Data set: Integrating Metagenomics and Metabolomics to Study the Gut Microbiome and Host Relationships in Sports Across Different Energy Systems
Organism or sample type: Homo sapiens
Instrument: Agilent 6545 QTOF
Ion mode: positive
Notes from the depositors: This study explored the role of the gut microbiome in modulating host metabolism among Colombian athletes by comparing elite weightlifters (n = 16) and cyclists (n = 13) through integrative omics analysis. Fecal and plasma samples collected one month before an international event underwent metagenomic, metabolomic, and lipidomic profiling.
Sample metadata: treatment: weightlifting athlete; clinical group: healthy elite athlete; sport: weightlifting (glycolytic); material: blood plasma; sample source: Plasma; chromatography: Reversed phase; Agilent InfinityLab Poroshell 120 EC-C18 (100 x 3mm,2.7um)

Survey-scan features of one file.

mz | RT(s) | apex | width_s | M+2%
214.918 | 32 | 3.6e5 | 3 | -
198.940 | 32 | 1.1e5 | 3 | -
67.998 | 32 | 4.2e4 | 4 | -
68.982 | 32 | 4.1e4 | 4 | -
58.998 | 32 | 1.9e4 | 3 | -
216.951 | 32 | 1.2e4 | 3 | -
191.077 | 34 | 1.2e4 | 3 | -
191.040 | 35 | 1.3e4 | 4 | -
104.107 | 36 | 5.3e4 | 4 | -
403.007 | 36 | 3.1e4 | 4 | -
418.981 | 36 | 2.2e4 | 4 | -
476.940 | 36 | 2.0e4 | 4 | -
460.966 | 36 | 1.3e4 | 4 | -
434.955 | 36 | 9.4e3 | 4 | -
162.113 | 37 | 1.9e5 | 4 | -
359.043 | 37 | 8.2e4 | 4 | -
381.025 | 37 | 5.2e4 | 4 | -
375.017 | 37 | 3.6e4 | 4 | -
396.999 | 37 | 3.4e4 | 4 | -
102.091 | 37 | 2.1e4 | 4 | -
103.039 | 37 | 2.0e4 | 3 | -
203.052 | 37 | 1.7e4 | 4 | -
315.080 | 38 | 8.8e5 | 6 | 2
337.062 | 38 | 1.8e5 | 4 | 2
118.086 | 38 | 1.2e5 | 4 | -
629.152 | 38 | 6.5e4 | 3 | -
353.036 | 38 | 6.1e4 | 4 | -
144.102 | 38 | 3.3e4 | 4 | -
673.115 | 38 | 2.3e4 | 3 | -
182.042 | 38 | 1.9e4 | 6 | -
667.107 | 38 | 1.5e4 | 3 | -
943.224 | 38 | 1.3e4 | 3 | -
204.123 | 39 | 8.1e4 | 4 | -
331.053 | 39 | 3.7e4 | 6 | 10
645.126 | 39 | 1.6e4 | 4 | -
257.074 | 39 | 1.4e4 | 6 | -
229.155 | 39 | 1.3e4 | 5 | -
974.155 | 39 | 1.0e4 | 4 | -
114.055 | 40 | 2.6e5 | 11 | -
86.060 | 40 | 4.8e4 | 11 | 1
